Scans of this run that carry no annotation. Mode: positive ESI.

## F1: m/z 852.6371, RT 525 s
658.6109:100 852.6387:51 793.6130:12 217.0179:12 184.0726:4 792.5399:4

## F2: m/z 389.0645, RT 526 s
195.0363:100 116.9690:37 371.0547:17 134.9789:5 389.0632:5 152.9888:3

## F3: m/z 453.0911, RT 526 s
259.0650:100 217.0173:34 116.9677:13 195.0392:8 453.0854:4 350.8701:4

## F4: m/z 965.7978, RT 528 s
965.7960:100 184.0746:16 880.6967:3 880.7497:3 686.6550:1 685.5642:1 962.6410:1 962.7328:1 837.6685:1 880.7205:1 195.0326:1

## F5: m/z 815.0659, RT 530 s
603.0286:100 621.0391:95 797.0603:61 427.0120:57 815.0678:40 324.9057:6 445.0216:3 366.9503:2 673.6552:2

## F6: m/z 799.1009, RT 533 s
411.0463:100 217.0181:55 605.0750:31 587.0557:12 799.1000:11 393.0356:5 781.0770:5

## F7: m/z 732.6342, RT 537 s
184.0741:100 672.6228:95 184.0838:50 549.4792:31 310.3116:28 696.6152:26 674.6445:26 672.6046:24 730.2626:21 672.5596:20 369.3513:18 697.4475:16 476.3333:13 185.0835:11 714.6194:11 630.5244:10 82.9480:5

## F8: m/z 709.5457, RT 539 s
709.5527:100 648.4622:20 341.2093:7 442.2978:3 323.1996:3 348.1795:2 347.1793:2 441.2935:2 592.4005:2 292.1214:1 291.1128:1 438.3605:1 386.2312:1 673.5979:1 236.0541:1 235.0509:1 707.0984:1 550.4827:1

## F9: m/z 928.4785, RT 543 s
928.4798:100 901.4583:14 870.4333:11 59.0644:3 843.4422:1

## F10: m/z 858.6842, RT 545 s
195.0357:100 858.6831:67 184.0732:18 116.9678:8 646.6450:4

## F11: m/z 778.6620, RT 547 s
743.6218:100 778.6580:84 473.3300:32 221.0485:23 725.6082:14 761.6290:12 461.2914:7 237.0408:4 760.6453:4 193.0177:4 731.5727:3 595.4617:2 713.5762:2 209.0104:2 718.4651:2

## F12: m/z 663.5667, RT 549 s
495.2622:100 663.5701:83 551.3250:76 607.3895:56 369.3533:32 383.1400:24 439.2011:15 645.5570:12 607.4419:7 119.0844:3

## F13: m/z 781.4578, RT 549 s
781.4559:100 587.0533:23 722.4862:5 184.0716:5 407.4216:5 262.2579:3 743.4560:2 340.0091:2 369.3553:2 740.4089:2 411.0508:1 722.4579:1 721.4800:1 641.4562:1 598.5001:1 502.9514:1 598.4828:1 484.9498:1 146.9786:1

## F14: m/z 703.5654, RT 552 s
703.5617:100 615.4712:14 685.5504:10 184.0740:5 335.2177:4 632.4745:3 563.4405:2 247.1309:2 614.4673:2 317.2115:2 686.5577:2 585.4590:1 319.2237:1 509.2982:1 603.4702:1 591.4838:1 586.4836:1 599.4380:1 685.4943:1 574.4644:1 573.4517:1 403.2494:1

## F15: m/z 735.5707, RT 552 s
735.5659:100 369.3589:7 700.4052:7 184.0735:3 367.2720:2 610.2476:2 370.3502:1 367.2357:1 552.5002:1 185.0766:1 385.9844:1 370.3711:1 367.2224:1 349.2170:1

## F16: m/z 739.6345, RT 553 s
704.5785:100 59.0640:76 721.6801:56 721.4868:45 180.9974:39 722.5955:34 721.4508:34 704.6066:33 581.5648:30 722.6277:23 721.6099:11 686.5450:11 661.3480:11 60.0846:10

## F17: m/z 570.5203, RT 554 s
570.5186:100 165.0938:68 429.3672:40 142.1603:26 95.0873:6 371.2231:3 165.1173:2 147.1233:2 119.0845:2

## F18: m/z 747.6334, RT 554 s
747.6321:100 59.0651:13 687.5773:7 184.0735:6 343.2278:3 711.5740:2

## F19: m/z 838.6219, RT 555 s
838.6252:100 761.5023:46 773.5336:29 791.5506:20 773.5593:10 780.5536:9 821.6094:9 184.0776:5 521.2541:5 803.5795:4 543.4323:4 779.5885:3 551.4929:2 820.5563:2 597.4816:2 549.2949:2 835.9808:2 778.6674:2 721.4857:2 519.4348:1 791.5197:1 778.5867:1

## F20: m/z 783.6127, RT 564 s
783.6041:100 184.0739:7 264.2647:3 724.5068:2 265.2690:2 662.6687:2 600.4979:1 185.0940:1 185.0766:1 146.9812:1

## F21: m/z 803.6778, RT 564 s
803.6709:100 743.6267:61 785.6629:36 473.3384:22 785.5866:13 716.4583:12 221.0470:12 725.6046:10 743.4588:8 237.0391:8 184.0729:7 761.6323:6 701.5615:5 785.7530:5 431.2817:5 750.4673:5 731.5906:4 787.5894:3 743.6653:3 178.9989:3 785.7122:3 489.3268:3

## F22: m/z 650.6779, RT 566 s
650.6771:100 632.6699:20 282.3181:20 368.3853:6 268.2994:3 264.2704:3 300.3213:2 632.6229:2 286.3083:2 368.4121:2 354.3625:1 314.3484:1 296.3369:1 268.3170:1

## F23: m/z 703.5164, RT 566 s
703.5130:100 685.4998:31 509.2911:16 421.2683:16 403.2448:12 265.2589:12 385.2420:11 263.2328:9 184.0737:8 387.2549:7 341.2522:6 151.1463:4 509.3021:4 446.1112:3 339.2305:3 81.0731:3 275.2469:3 147.1172:2 545.4921:2 423.2922:2 357.2407:2 165.1634:1

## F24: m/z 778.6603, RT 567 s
743.6189:100 778.6582:75 473.3278:33 221.0487:23 725.6089:15 461.2934:7 761.6210:7 713.5663:6 761.6447:6 491.3463:5 237.0432:4 193.0155:4 701.5794:3 209.0105:3 731.5820:3 489.3271:3 719.4617:2 164.9848:2

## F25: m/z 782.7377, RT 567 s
782.7368:100 184.0731:67 264.2675:20 502.4962:14 723.4866:12 599.5013:12 551.5072:8 747.6259:6 236.2362:4

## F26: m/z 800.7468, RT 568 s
800.7396:100 782.7372:96 264.2702:26 184.0735:21 502.5021:19 520.5043:12 518.4919:11 545.4608:9 522.5229:9 782.5748:8 262.2522:7 540.5401:6 749.5024:5 575.5062:5 561.4891:5 544.5018:4 783.6636:4 715.6754:4 538.5218:3 479.3825:3 599.4949:3 751.4907:2

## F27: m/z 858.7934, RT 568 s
549.4889:100 547.4704:85 575.5026:68 841.6899:47 823.6785:13 793.5587:12 573.4864:11 195.0362:10 773.6105:9 571.4633:8 184.0748:7 763.4990:7 549.5230:6 798.6820:6 545.4619:6 603.5411:5 561.4579:5 599.5018:5 585.4455:4 798.4677:4 339.2932:4 337.2798:4

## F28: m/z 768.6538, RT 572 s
184.0743:100 751.6401:98 627.5176:49 151.0756:41 750.7415:20 219.1382:17 259.2430:17 191.1082:16 579.5253:15 287.2031:13 149.1285:12 397.3139:11 751.6672:11 310.3156:10 601.5015:10 708.5111:10 395.2939:10 583.6325:9 627.5472:8 95.0866:7 187.1407:7 732.7164:7

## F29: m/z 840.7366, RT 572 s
545.4551:100 543.4402:75 823.6786:71 597.4847:50 599.4991:43 569.4572:31 595.4698:31 573.4863:27 571.4706:23 601.5159:11 805.6599:9 337.2716:8 763.4980:8 547.4686:8 261.2206:8 838.0419:6 775.5388:6 335.2598:4 805.6842:4 317.2504:4

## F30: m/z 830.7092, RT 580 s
830.7137:100 812.7799:7 813.6837:5 771.4908:5 575.5017:4 647.4893:4 795.6512:3 184.0730:3 601.5067:3 723.3475:3 535.4597:3 577.5186:2 548.5062:2 600.5001:2 533.4417:2 547.5241:2 548.5338:2 574.4988:2 571.4692:2 559.4610:2 557.4124:2 531.4372:1

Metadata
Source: Homo sapiens
Method: QTOF positive mode
Material: plasma
Title: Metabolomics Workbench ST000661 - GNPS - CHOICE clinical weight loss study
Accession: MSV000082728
